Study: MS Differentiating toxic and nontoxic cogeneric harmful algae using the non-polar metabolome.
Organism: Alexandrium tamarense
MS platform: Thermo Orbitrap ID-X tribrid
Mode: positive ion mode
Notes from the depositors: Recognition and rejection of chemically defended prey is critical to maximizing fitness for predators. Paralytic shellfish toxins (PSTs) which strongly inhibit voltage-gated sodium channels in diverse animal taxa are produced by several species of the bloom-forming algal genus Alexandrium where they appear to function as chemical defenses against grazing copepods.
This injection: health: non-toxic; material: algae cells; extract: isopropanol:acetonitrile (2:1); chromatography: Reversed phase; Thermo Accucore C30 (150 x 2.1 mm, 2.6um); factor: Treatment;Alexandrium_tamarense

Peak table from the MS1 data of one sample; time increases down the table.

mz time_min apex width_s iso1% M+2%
697.423 3.73 5.7e5 4 42 -
416.373 3.73 4.1e5 9 25 -
1149.654 3.74 2.0e6 4 67 24
391.284 3.74 1.4e6 10 - -
924.692 3.74 1.3e6 7 66 20
771.502 3.74 9.8e5 3 57 12
413.266 3.74 5.2e5 8 27 -
798.588 3.74 2.3e6 6 46 -
766.547 3.74 1.4e6 4 53 -
436.342 3.74 9.8e5 9 - -
821.588 3.74 5.3e5 4 - -
812.544 3.74 4.8e5 4 55 -
717.526 3.75 4.4e5 3 39 -
797.518 3.76 1.9e6 4 51 16
838.619 3.76 1.6e6 4 57 -
792.563 3.77 3.0e6 4 51 15
656.525 3.77 1.2e6 2 50 -
922.677 3.77 5.9e5 4 72 -
937.586 3.77 5.8e5 3 61 26
624.462 3.77 4.1e5 3 52 -
866.651 3.77 4.0e5 3 69 -
633.449 3.78 2.9e6 3 39 -
834.564 3.78 7.4e5 3 - -
611.467 3.78 5.0e5 2 42 -
636.520 3.78 4.9e5 4 56 -
1044.668 3.78 3.5e5 4 - -
903.592 3.78 3.2e5 2 49 -
932.630 3.79 2.6e6 3 69 21
842.650 3.79 1.1e6 3 49 -
788.604 3.79 1.1e6 5 38 -
1075.638 3.79 9.0e5 3 63 -
907.558 3.79 3.3e5 3 - -
824.592 3.80 1.1e6 9 - -
576.462 3.82 1.2e6 3 - -
670.508 3.82 7.1e5 4 - -
173.449 3.83 2.3e6 6 - -
1853.253 3.83 8.8e5 2 94 -
173.448 3.84 2.5e6 4 - -
807.084 3.84 1.8e6 5 - -
794.202 3.84 1.7e6 6 - -
808.099 3.84 1.1e6 6 - -
200.276 3.84 6.9e5 6 - -
692.531 3.85 1.6e6 4 - -
795.191 3.85 6.8e5 7 - -
397.423 3.86 1.1e6 4 - -
200.277 3.86 5.6e5 4 - -
1851.350 3.86 8.6e5 6 - -
1684.474 3.86 5.1e5 6 - -
1609.185 3.87 1.2e6 7 137 -
1500.168 3.87 9.5e5 3 113 -
1481.069 3.88 2.5e6 4 94 55
1622.182 3.88 2.2e6 7 118 67
831.571 3.88 5.2e5 3 - -
396.420 3.89 2.9e6 5 - -
764.544 3.89 2.4e6 4 - -
840.635 3.89 1.0e6 4 - -
446.420 3.89 8.3e5 3 - -
1484.068 3.90 1.3e6 3 - -
798.588 3.90 4.5e5 3 - -
726.531 3.91 9.6e5 4 53 -
728.567 3.91 4.9e5 3 - -
890.572 3.91 4.8e5 3 - -
683.465 3.92 2.2e6 3 50 -
767.484 3.92 1.8e6 3 - -
745.502 3.92 1.7e6 4 47 -
768.578 3.92 1.7e6 4 59 -
661.483 3.92 7.6e5 3 - -
782.593 3.92 7.2e5 3 - -
1507.023 3.92 6.9e5 2 - -
939.512 3.92 6.7e5 3 88 -
832.607 3.92 4.5e5 3 - -
923.680 3.92 3.4e5 9 - -
768.562 3.93 1.6e6 4 38 -
690.509 3.93 9.6e5 4 43 -
718.547 3.93 5.7e5 4 61 -
706.541 3.94 3.0e6 4 51 -
588.499 3.94 7.3e5 3 34 -
618.476 3.94 7.1e5 3 - -
1579.067 3.94 5.7e5 4 134 66
790.560 3.94 5.1e5 3 64 -
940.687 3.94 3.6e5 9 79 -
938.708 3.94 3.3e5 3 - -
772.573 3.95 9.5e5 6 37 -
858.645 3.96 1.3e6 5 64 22
726.588 3.96 1.2e6 4 46 -
1651.112 3.96 1.1e6 4 116 65
924.692 3.96 9.8e5 5 65 24
816.635 3.96 4.1e5 4 55 -
773.517 3.96 4.1e5 4 - -
904.651 3.96 3.8e5 4 59 26
1096.699 3.96 3.5e5 3 45 -
862.604 3.97 1.6e6 3 44 20
987.601 3.97 1.5e6 4 68 23
872.603 3.97 5.1e5 5 78 -
844.593 3.97 3.9e5 3 67 -
516.462 3.97 2.7e6 4 37 4
471.404 3.97 2.6e6 3 25 5
488.431 3.97 2.2e6 3 30 -
558.509 3.97 8.9e5 3 38 -
802.583 3.97 7.8e5 3 58 -
861.510 3.97 6.7e5 6 61 -
493.386 3.97 5.5e5 4 42 -
1656.067 3.97 5.0e5 3 107 73
514.557 3.97 4.3e5 3 - -
922.677 3.98 4.1e5 7 - -
644.492 3.98 4.0e5 4 33 -
895.844 3.99 8.8e5 3 73 -
919.558 3.99 5.5e5 11 64 21
562.504 3.99 4.7e5 4 39 -
470.504 4.00 2.7e6 4 31 4
469.484 4.00 1.8e6 5 27 5
774.549 4.00 6.9e5 4 36 -
794.578 4.00 6.3e5 4 51 -
786.588 4.01 2.2e6 5 47 14
447.429 4.01 1.9e6 4 29 -
654.509 4.01 1.1e6 9 48 14
498.536 4.01 1.1e6 4 37 -
1365.966 4.01 1.0e6 4 114 69
936.991 4.01 9.8e5 3 63 26
522.597 4.01 9.6e5 5 43 -
871.868 4.01 6.9e5 3 61 23
985.891 4.01 5.5e5 4 - -
540.583 4.01 4.1e5 4 - -
1453.072 4.01 3.7e5 3 123 55
941.527 4.02 2.4e6 5 81 21
860.588 4.02 1.7e6 4 49 -
815.724 4.02 1.1e6 6 61 15
483.500 4.02 3.9e5 4 - -
1007.873 4.03 1.1e6 3 62 28
1028.632 4.03 4.5e5 5 66 -
583.433 4.04 2.4e6 4 46 6
628.494 4.04 2.4e6 5 52 10
822.586 4.04 1.0e6 6 - -
633.449 4.04 7.7e5 4 41 -
606.509 4.04 5.0e5 4 43 -
561.451 4.04 4.5e5 5 47 -
1646.201 4.04 3.8e5 3 60 -
749.518 4.05 2.8e6 4 42 8
842.650 4.05 1.5e6 4 51 17
845.586 4.05 9.6e5 5 59 16
852.635 4.05 8.7e5 4 66 14
754.583 4.05 5.1e5 3 57 -
867.568 4.05 4.0e5 4 41 -
772.593 4.05 3.9e5 4 63 -
1143.877 4.05 3.9e5 4 80 48
675.534 4.06 2.9e6 4 34 7
658.508 4.06 2.4e6 4 35 7
913.586 4.06 1.7e6 4 64 22
680.490 4.06 3.6e5 5 38 -
760.557 4.08 9.7e5 8 - -
1222.849 4.08 3.7e5 3 98 44
1194.818 4.08 1.1e6 3 70 30
752.604 4.08 1.0e6 4 44 18
604.494 4.08 5.0e5 5 34 10
448.451 4.09 8.1e5 4 28 -
659.465 4.09 3.6e5 9 51 -
694.496 4.11 5.2e5 4 47 13
761.561 4.11 4.8e5 7 22 -
708.512 4.11 4.5e5 4 44 13
817.511 4.11 3.5e5 4 44 -
701.550 4.12 1.6e6 4 45 8
684.523 4.12 7.0e5 4 43 10
892.578 4.12 6.3e5 4 47 10
732.556 4.13 2.6e6 5 54 17
731.536 4.13 5.8e5 4 56 -
451.462 4.13 5.6e5 4 30 -
680.525 4.14 9.0e5 4 45 -
780.562 4.15 1.8e6 4 46 14
413.266 4.15 6.6e5 14 - -
838.571 4.16 5.3e5 5 51 17
658.541 4.16 4.9e5 9 44 -
814.619 4.17 2.9e6 4 54 15
635.465 4.17 1.2e6 8 44 -
778.547 4.17 5.7e5 4 55 -
800.529 4.18 1.3e6 4 46 15
602.514 4.18 4.4e5 6 39 -
790.538 4.19 1.4e6 5 49 12
1014.739 4.20 6.5e5 4 56 26
935.601 4.20 3.3e5 4 65 18
425.447 4.20 2.1e6 5 28 4
512.551 4.20 1.1e6 4 32 7
930.645 4.20 8.9e5 4 68 21
958.676 4.20 8.0e5 4 55 17
526.567 4.20 6.7e5 5 37 -
826.620 4.21 1.8e6 4 43 11
1000.723 4.21 9.9e5 4 59 22
794.578 4.21 7.2e5 4 - -
628.494 4.21 3.3e5 6 48 -
766.583 4.22 3.0e6 4 58 15
764.544 4.22 1.3e6 5 46 14
788.565 4.22 7.5e5 4 56 12
786.624 4.25 1.2e6 5 46 14
518.478 4.26 4.8e5 4 37 -
609.449 4.26 4.3e5 6 - -
802.619 4.27 7.0e5 4 58 -
645.488 4.27 3.5e5 3 63 -
1347.971 4.28 1.9e6 5 98 46
604.494 4.28 1.6e6 4 36 9
663.499 4.28 1.3e6 4 44 10
335.258 4.28 6.7e5 4 29 -
